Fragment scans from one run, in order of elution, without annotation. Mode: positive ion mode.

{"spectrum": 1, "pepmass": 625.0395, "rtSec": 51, "peaks": [[393.9716,2],[413.9766,1],[415.9738,1],[455.9869,2],[475.9930,2],[477.9905,4],[540.0067,11],[541.0075,2],[558.0170,4],[622.0290,100],[623.0315,19]]}

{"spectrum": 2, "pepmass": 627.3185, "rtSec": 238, "peaks": [[542.0097,13],[560.0255,5],[622.0293,6],[624.0356,100],[625.0394,18],[625.3411,8],[627.3241,16]]}

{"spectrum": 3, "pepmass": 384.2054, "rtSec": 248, "peaks": [[72.0830,4],[156.1389,11],[178.1217,15],[183.1502,20],[184.1535,3],[196.1321,3],[203.1170,2],[205.1321,100],[206.1345,5],[220.1349,2],[223.1425,3],[230.1085,1],[248.1175,2],[367.2265,2]]}

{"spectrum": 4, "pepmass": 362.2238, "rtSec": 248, "peaks": [[72.0823,16],[85.0670,2],[156.1395,100],[157.1432,2],[180.1033,2],[181.1375,2],[183.1508,99],[237.0292,2]]}

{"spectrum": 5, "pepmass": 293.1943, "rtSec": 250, "peaks": [[72.0821,13],[175.0690,8],[189.0782,10],[193.0769,17],[193.1258,5],[201.0096,5],[202.1298,5],[207.0910,23],[212.0934,11],[230.1065,58],[231.1087,9],[248.1186,100],[249.1218,14],[257.1206,12]]}

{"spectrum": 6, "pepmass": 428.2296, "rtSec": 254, "peaks": [[133.0870,10],[177.1063,5],[196.0885,5],[221.1454,5],[277.1003,5],[403.2117,7],[425.2238,36],[425.7260,26],[426.2306,11],[428.2303,100]]}

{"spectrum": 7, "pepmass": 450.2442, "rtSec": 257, "peaks": [[89.0625,5],[133.0869,11],[144.0772,4],[177.1151,3],[218.1029,4],[240.1117,3],[251.0804,4],[321.1298,3],[425.2239,4],[447.2398,27],[447.7351,16],[448.2406,5],[450.2451,100]]}

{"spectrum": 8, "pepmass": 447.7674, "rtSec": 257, "peaks": [[89.0612,56],[133.0879,100],[177.1121,53],[251.0794,56],[321.1217,36],[425.2184,66]]}

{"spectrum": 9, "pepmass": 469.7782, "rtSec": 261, "peaks": [[89.0618,84],[133.0844,100],[144.0769,49],[177.1127,76],[196.0889,40],[447.2329,80]]}

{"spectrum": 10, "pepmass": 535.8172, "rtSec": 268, "peaks": [[89.0641,47],[102.0677,44],[133.0863,100],[144.0768,62],[177.1116,45]]}

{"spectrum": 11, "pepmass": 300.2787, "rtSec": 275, "peaks": [[58.0693,14],[84.0832,6],[123.1157,7],[140.1449,100],[141.1502,10],[171.1270,18],[209.1534,68],[210.1550,13],[235.1679,67],[236.1684,10],[259.1693,6],[261.1834,21],[263.7358,10],[275.1982,21]]}

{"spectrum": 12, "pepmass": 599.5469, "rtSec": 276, "peaks": [[140.1446,22],[141.1491,4],[461.4185,4],[487.4257,6],[599.5485,100]]}

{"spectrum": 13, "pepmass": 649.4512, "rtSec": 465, "peaks": [[201.6777,4],[649.4509,100]]}

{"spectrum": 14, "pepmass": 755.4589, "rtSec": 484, "peaks": [[636.2411,5],[751.5099,4],[752.5297,14],[755.4584,100]]}

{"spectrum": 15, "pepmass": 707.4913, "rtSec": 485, "peaks": [[247.2077,5],[707.4928,100]]}

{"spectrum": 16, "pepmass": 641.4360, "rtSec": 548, "peaks": [[391.3049,7],[641.4365,100]]}

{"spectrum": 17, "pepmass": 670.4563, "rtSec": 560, "peaks": [[573.4856,5],[575.4929,6],[667.4133,8],[670.4567,100]]}

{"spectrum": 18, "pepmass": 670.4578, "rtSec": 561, "peaks": [[573.4761,6],[575.5125,9],[576.5128,5],[667.4183,6],[668.4073,7],[670.4521,100]]}

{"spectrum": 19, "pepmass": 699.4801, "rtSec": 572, "peaks": [[313.2663,4],[401.3499,5],[575.4998,15],[576.4923,5],[577.5191,4],[598.4913,5],[599.5017,11],[600.5026,8],[601.5171,6],[603.5250,4],[699.4747,100]]}

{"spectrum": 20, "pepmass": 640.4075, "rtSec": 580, "peaks": [[617.4132,9],[640.4109,100]]}

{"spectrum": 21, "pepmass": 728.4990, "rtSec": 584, "peaks": [[117.0939,3],[175.1336,6],[505.3365,3],[599.5081,6],[603.5385,4],[725.4844,3],[728.5007,100]]}

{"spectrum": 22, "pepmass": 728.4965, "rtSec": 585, "peaks": [[87.0458,4],[99.0824,3],[166.1292,2],[175.1331,4],[186.1268,2],[233.1779,2],[337.1058,4],[447.2953,4],[505.3324,2],[599.5013,4],[600.5020,2],[601.5119,3],[603.5335,3],[728.4976,100]]}

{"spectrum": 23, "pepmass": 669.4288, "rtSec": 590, "peaks": [[87.0431,4],[313.2718,4],[575.5052,10],[622.0272,8],[646.4128,6],[646.9222,5],[667.4050,15],[669.4293,100]]}

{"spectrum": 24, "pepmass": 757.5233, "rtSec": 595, "peaks": [[184.0750,18],[633.5104,3],[755.4484,6],[757.5164,100]]}

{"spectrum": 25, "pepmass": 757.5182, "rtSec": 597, "peaks": [[117.0940,3],[175.1315,2],[184.0736,7],[244.1693,2],[621.4283,2],[755.4599,5],[757.5187,100]]}

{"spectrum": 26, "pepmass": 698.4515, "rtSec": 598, "peaks": [[384.3302,6],[575.5038,21],[576.5148,6],[577.5187,4],[597.4890,8],[598.5020,9],[599.5070,9],[601.5170,8],[675.4708,6],[675.9515,5],[698.4517,100]]}

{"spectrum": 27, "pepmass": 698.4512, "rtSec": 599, "peaks": [[337.2788,6],[384.3272,6],[573.4875,4],[575.5013,14],[576.5073,11],[577.5097,4],[597.4955,8],[598.4825,4],[599.5048,8],[601.5199,6],[675.4461,9],[675.9581,8],[695.4609,4],[698.4518,100]]}

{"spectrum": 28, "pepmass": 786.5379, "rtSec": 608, "peaks": [[175.1334,3],[184.0744,12],[298.2745,2],[389.2529,2],[447.2839,2],[603.5381,1],[664.5913,2],[664.6301,5],[737.5135,2],[786.5415,100]]}

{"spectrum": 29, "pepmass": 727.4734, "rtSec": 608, "peaks": [[117.0915,4],[133.1036,3],[148.9967,5],[175.1380,6],[599.4984,7],[601.5217,4],[602.5189,3],[603.5339,5],[604.5439,3],[704.4609,4],[704.9630,4],[705.4838,4],[725.5060,5],[727.4731,100]]}

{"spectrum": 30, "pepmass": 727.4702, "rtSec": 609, "peaks": [[87.0467,4],[95.0883,2],[108.0892,3],[148.9969,3],[599.5046,11],[600.5105,3],[601.5147,4],[603.5361,5],[704.4767,4],[704.9722,3],[724.4984,2],[725.4535,3],[725.8380,3],[727.4708,100]]}

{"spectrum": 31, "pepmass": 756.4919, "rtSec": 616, "peaks": [[184.0757,16],[633.5104,5],[756.4964,100]]}

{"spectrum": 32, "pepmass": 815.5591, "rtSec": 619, "peaks": [[337.1022,16],[338.1154,2],[447.2987,2],[631.5642,5],[673.6157,2],[686.6152,2],[815.5606,100]]}

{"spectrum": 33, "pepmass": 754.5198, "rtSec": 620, "peaks": [[184.0786,43],[438.2949,54],[733.9888,100]]}

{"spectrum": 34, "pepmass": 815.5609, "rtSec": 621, "peaks": [[117.0940,2],[186.1313,1],[215.1469,2],[337.1072,4],[389.2518,1],[447.2984,2],[505.3413,1],[621.4321,2],[631.5714,2],[679.4830,2],[687.6177,1],[812.5950,1],[813.6161,1],[815.5600,100]]}

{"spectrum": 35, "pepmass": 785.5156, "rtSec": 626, "peaks": [[184.0737,9],[664.6067,5],[762.5086,7],[763.0187,4],[785.5139,100]]}

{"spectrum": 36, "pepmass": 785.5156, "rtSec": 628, "peaks": [[87.0459,2],[99.0825,2],[184.0747,6],[200.1244,2],[261.1761,2],[475.2892,2],[575.5023,2],[591.3781,2],[601.5175,2],[657.5720,2],[762.5139,2],[763.0178,4],[763.4959,2],[785.5132,100]]}

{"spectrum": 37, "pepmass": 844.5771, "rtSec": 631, "peaks": [[447.2957,3],[657.5959,3],[844.5809,100]]}

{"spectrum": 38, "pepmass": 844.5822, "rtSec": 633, "peaks": [[175.1334,2],[184.0751,3],[186.1206,2],[313.2043,2],[505.3485,2],[563.3809,2],[844.5815,100]]}

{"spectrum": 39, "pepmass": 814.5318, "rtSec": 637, "peaks": [[87.0461,2],[200.1245,2],[417.2473,3],[533.3326,2],[707.4540,3],[765.5012,2],[791.5381,5],[792.0380,3],[814.5364,100]]}

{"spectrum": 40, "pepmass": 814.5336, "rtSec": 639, "peaks": [[87.0471,1],[200.1264,2],[417.2458,2],[475.2913,3],[533.3301,1],[591.3688,1],[649.3913,2],[707.4616,2],[765.5004,2],[791.5372,3],[792.0376,3],[814.5361,100]]}

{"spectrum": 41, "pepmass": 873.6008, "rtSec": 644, "peaks": [[872.5883,11],[873.0978,11],[873.6019,100],[874.0136,4]]}

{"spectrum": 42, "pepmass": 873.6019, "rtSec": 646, "peaks": [[175.1346,3],[186.1235,3],[563.3732,2],[621.4210,2],[873.6000,100]]}

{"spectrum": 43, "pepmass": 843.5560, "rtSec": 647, "peaks": [[87.0474,2],[475.2944,3],[533.3295,2],[592.3789,2],[649.4119,2],[707.4650,4],[843.5558,100]]}

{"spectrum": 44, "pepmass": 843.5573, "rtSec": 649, "peaks": [[87.0470,1],[229.1410,1],[475.2885,2],[533.3256,1],[591.3755,2],[649.4053,1],[707.4581,1],[765.4937,2],[820.5618,2],[821.0479,3],[823.5424,1],[843.5547,100]]}

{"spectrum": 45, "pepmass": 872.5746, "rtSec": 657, "peaks": [[87.0458,4],[200.1228,3],[203.1322,3],[417.2451,3],[475.2814,3],[533.3372,2],[591.3766,3],[649.4229,2],[707.4655,4],[765.5004,2],[823.5297,3],[872.5773,100]]}

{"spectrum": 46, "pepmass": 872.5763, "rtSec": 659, "peaks": [[115.0769,2],[359.1936,1],[475.2965,2],[533.3292,2],[591.3745,4],[592.3769,1],[649.4041,2],[707.4615,2],[765.4912,2],[766.5002,1],[823.5385,1],[849.5632,2],[870.0953,2],[872.5773,100]]}

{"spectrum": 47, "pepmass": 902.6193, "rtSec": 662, "peaks": [[389.2636,2],[447.2915,3],[599.5039,3],[737.4875,2],[902.6255,100]]}

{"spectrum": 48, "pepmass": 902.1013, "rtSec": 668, "peaks": [[87.0470,4],[99.0826,2],[157.1228,2],[200.1271,2],[258.1718,2],[417.2498,2],[475.2896,2],[533.3340,3],[591.3751,3],[649.4208,2],[707.4516,2],[899.6208,2],[900.1179,2],[902.0994,100]]}

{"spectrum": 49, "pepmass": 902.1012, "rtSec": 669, "peaks": [[157.1246,1],[417.2559,2],[475.2966,2],[533.3336,2],[591.3049,1],[591.3743,2],[592.3801,2],[599.4984,2],[600.5065,2],[649.4235,2],[899.1237,2],[899.6218,2],[900.1215,2],[902.0988,100]]}

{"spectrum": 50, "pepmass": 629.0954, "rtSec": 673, "peaks": [[389.2629,5],[629.0959,100]]}

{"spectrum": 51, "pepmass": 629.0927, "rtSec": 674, "peaks": [[628.7582,95],[629.0931,100],[629.4307,61],[629.5666,6]]}

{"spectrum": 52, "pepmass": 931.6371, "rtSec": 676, "peaks": [[99.0821,3],[186.1248,2],[215.1638,2],[337.1681,14],[338.1695,2],[339.1651,5],[505.3350,3],[599.5070,19],[600.5129,6],[601.5104,3],[931.6444,100]]}

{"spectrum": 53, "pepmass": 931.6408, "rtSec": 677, "peaks": [[117.0915,3],[337.1681,13],[338.1694,2],[339.1641,5],[475.2881,3],[599.5031,15],[600.5099,8],[601.5289,4],[621.4213,3],[765.4866,3],[823.5458,3],[911.6260,3],[929.1521,3],[931.6387,100]]}

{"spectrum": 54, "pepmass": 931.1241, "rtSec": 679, "peaks": [[87.0463,2],[99.0769,2],[337.1679,9],[338.1691,2],[339.1652,4],[417.2418,2],[475.2866,2],[533.3329,3],[592.3763,2],[599.5077,6],[600.5073,4],[823.5496,2],[929.1498,2],[931.1198,100]]}

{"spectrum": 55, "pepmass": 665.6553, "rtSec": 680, "peaks": [[100.1150,17],[136.0632,9],[364.3605,10],[365.3586,6],[366.3749,21],[381.3860,60],[382.3849,20],[383.4033,66],[384.4049,17],[397.3820,6],[647.6451,100],[648.6469,40],[649.6502,11],[663.6358,6]]}

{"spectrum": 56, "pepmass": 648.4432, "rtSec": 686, "peaks": [[337.1110,5],[447.2971,4],[648.4438,100]]}

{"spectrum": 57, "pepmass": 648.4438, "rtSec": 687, "peaks": [[337.1044,5],[389.2518,2],[505.3266,3],[621.4232,2],[648.4417,100]]}

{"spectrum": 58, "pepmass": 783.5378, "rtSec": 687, "peaks": [[409.2726,6],[783.5403,100]]}

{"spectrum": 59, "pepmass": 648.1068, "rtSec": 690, "peaks": [[117.0935,2],[337.1061,3],[389.2497,3],[409.2720,2],[429.2838,1],[438.2871,3],[496.3305,1],[505.3367,1],[632.1028,2],[648.1066,100]]}

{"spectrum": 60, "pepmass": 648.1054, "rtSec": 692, "peaks": [[117.0903,2],[217.0899,1],[313.1998,2],[337.1019,2],[380.2465,1],[447.2955,1],[505.3342,2],[545.3619,1],[563.3746,2],[621.4128,1],[632.4281,2],[646.4286,1],[648.1049,100]]}

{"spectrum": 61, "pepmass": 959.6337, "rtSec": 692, "peaks": [[157.1020,3],[235.1608,2],[389.2561,2],[415.2357,2],[475.2861,3],[707.4539,3],[872.5835,2],[901.7329,2],[957.1677,4],[959.6395,100]]}

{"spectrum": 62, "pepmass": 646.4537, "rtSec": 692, "peaks": [[117.0946,46],[157.1241,61],[175.1325,47],[380.2467,54],[417.2468,74],[438.2758,48],[505.3436,48],[621.4103,71],[632.0938,56],[632.4228,100]]}

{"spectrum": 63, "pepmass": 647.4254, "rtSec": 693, "peaks": [[337.1071,8],[380.7500,5],[409.7747,6],[447.2976,7],[451.2769,5],[467.3106,7],[505.3467,9],[621.4280,6],[632.0879,7],[632.4239,5],[632.7584,5],[647.4265,100]]}

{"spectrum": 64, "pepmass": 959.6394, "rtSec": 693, "peaks": [[475.2904,3],[649.4041,3],[765.4974,5],[901.7201,4],[957.1633,3],[957.6599,4],[959.6414,100]]}

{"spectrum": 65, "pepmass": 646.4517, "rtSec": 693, "peaks": [[467.3100,77],[496.3293,83],[632.4161,76],[632.7583,100]]}

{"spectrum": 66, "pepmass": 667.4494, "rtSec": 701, "peaks": [[651.7781,2],[652.1018,3],[667.4529,100]]}

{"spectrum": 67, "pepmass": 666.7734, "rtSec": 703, "peaks": [[175.1305,4],[380.2427,5],[409.2728,4],[496.3235,4],[505.3523,5],[510.5515,4],[533.3314,6],[651.4321,7],[651.7656,6],[652.0980,7],[663.5043,5],[666.7737,100]]}

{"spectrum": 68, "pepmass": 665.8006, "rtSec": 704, "peaks": [[136.0627,78],[371.2435,36],[423.2675,35],[467.3144,40],[471.7896,32],[495.2612,30],[505.3355,48],[511.5704,39],[651.4543,49],[651.7696,100],[652.1172,37],[663.5189,35]]}

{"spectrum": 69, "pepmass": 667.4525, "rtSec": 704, "peaks": [[186.1282,2],[380.2499,2],[389.2476,1],[417.2420,1],[467.3024,1],[505.3302,1],[533.3395,1],[563.3774,1],[621.4165,2],[651.4442,1],[652.1068,2],[662.6100,1],[665.5657,1],[667.4516,100]]}

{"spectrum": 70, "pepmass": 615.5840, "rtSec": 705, "peaks": [[612.3798,2],[615.5811,100]]}

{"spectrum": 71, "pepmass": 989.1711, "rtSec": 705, "peaks": [[987.1811,4],[989.1631,100]]}

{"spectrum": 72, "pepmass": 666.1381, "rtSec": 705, "peaks": [[136.0638,100],[313.1981,43],[380.2464,43],[447.3028,57],[452.2943,29],[467.3130,52],[621.4208,44],[651.4345,62],[651.7748,51],[652.1129,39],[663.5146,36]]}

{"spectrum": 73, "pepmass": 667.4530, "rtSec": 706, "peaks": [[117.0922,1],[157.1026,1],[313.2001,2],[438.2942,1],[467.3189,1],[475.2960,1],[496.8324,1],[505.3365,2],[510.5574,1],[525.8575,1],[621.4125,1],[651.4342,2],[651.7684,3],[667.4526,100]]}

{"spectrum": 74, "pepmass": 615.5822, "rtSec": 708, "peaks": [[615.5820,100]]}

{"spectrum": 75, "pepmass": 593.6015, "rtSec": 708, "peaks": [[282.2802,3],[309.3290,18],[310.3129,100],[311.2741,1],[311.3152,22],[312.3164,2],[327.3395,39],[328.3424,6],[329.3482,1],[338.3450,3],[590.7465,1],[593.6025,8]]}

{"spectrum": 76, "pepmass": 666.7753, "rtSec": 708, "peaks": [[157.1232,8],[342.2245,4],[380.2451,5],[438.7888,4],[447.2948,5],[467.3089,4],[495.2688,8],[496.2704,8],[510.5731,7],[552.3320,5],[646.9374,5],[651.4343,5],[652.0990,4],[666.7758,100]]}

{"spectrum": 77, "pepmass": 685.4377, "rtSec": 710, "peaks": [[615.5795,1],[685.4376,100]]}

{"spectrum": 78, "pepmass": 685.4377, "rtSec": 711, "peaks": [[685.2616,1],[685.4371,100]]}

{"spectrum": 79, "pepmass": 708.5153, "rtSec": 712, "peaks": [[439.2026,11],[495.2680,80],[496.2668,25],[551.3308,100],[552.3352,34],[553.3292,8],[607.3933,98],[608.3952,43],[663.4577,93],[664.4558,48],[665.4612,15],[705.4788,11],[705.7994,9],[706.1356,7]]}

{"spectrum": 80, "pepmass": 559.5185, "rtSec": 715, "peaks": [[559.4063,7],[559.5188,100]]}

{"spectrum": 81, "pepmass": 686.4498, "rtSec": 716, "peaks": [[510.3478,3],[559.5280,2],[670.7777,3],[671.1161,5],[671.4479,3],[671.7931,3],[686.4511,100]]}

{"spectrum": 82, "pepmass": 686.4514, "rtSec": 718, "peaks": [[559.5172,4],[560.5190,3],[670.7907,6],[671.1142,5],[671.4527,3],[686.4520,100]]}

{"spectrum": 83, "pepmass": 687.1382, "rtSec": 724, "peaks": [[389.2552,1],[447.2984,2],[467.3217,1],[505.3380,1],[670.7826,1],[685.4358,15],[687.1368,100]]}

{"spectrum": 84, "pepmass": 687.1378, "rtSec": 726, "peaks": [[409.2700,1],[438.2886,2],[447.2983,1],[467.3086,2],[496.3316,2],[670.4681,1],[670.7901,1],[679.4638,1],[685.4367,14],[687.1373,100]]}

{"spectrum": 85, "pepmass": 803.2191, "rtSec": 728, "peaks": [[799.4773,15],[800.4929,17],[801.4681,5],[803.2231,100]]}

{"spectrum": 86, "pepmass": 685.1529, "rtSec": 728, "peaks": [[313.2029,87],[409.2659,68],[438.2928,89],[438.7976,69],[447.2938,68],[448.3032,63],[467.8036,95],[525.3469,76],[671.1114,65],[679.4670,100]]}

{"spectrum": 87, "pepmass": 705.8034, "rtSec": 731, "peaks": [[686.7986,7],[687.1469,8],[690.1301,4],[690.7988,5],[705.7988,100]]}

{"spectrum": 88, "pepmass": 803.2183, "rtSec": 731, "peaks": [[799.4908,23],[800.4958,17],[801.4882,7],[803.2227,100]]}

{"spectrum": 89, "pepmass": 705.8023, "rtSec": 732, "peaks": [[423.2628,3],[423.7676,4],[686.8022,5],[687.1420,7],[690.1427,4],[690.4658,4],[690.8058,3],[705.8031,100]]}

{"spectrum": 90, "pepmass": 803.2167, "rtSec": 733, "peaks": [[467.3110,5],[799.4847,15],[800.4865,22],[801.4894,7],[803.2213,100]]}

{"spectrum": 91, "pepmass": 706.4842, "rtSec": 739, "peaks": [[423.2624,2],[447.3007,2],[467.3091,3],[690.1320,4],[706.4807,100]]}

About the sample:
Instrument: maXis
Method: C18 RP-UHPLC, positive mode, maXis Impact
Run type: blank
Data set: GFOP - Food - Plate12 fruit vegetable
MassIVE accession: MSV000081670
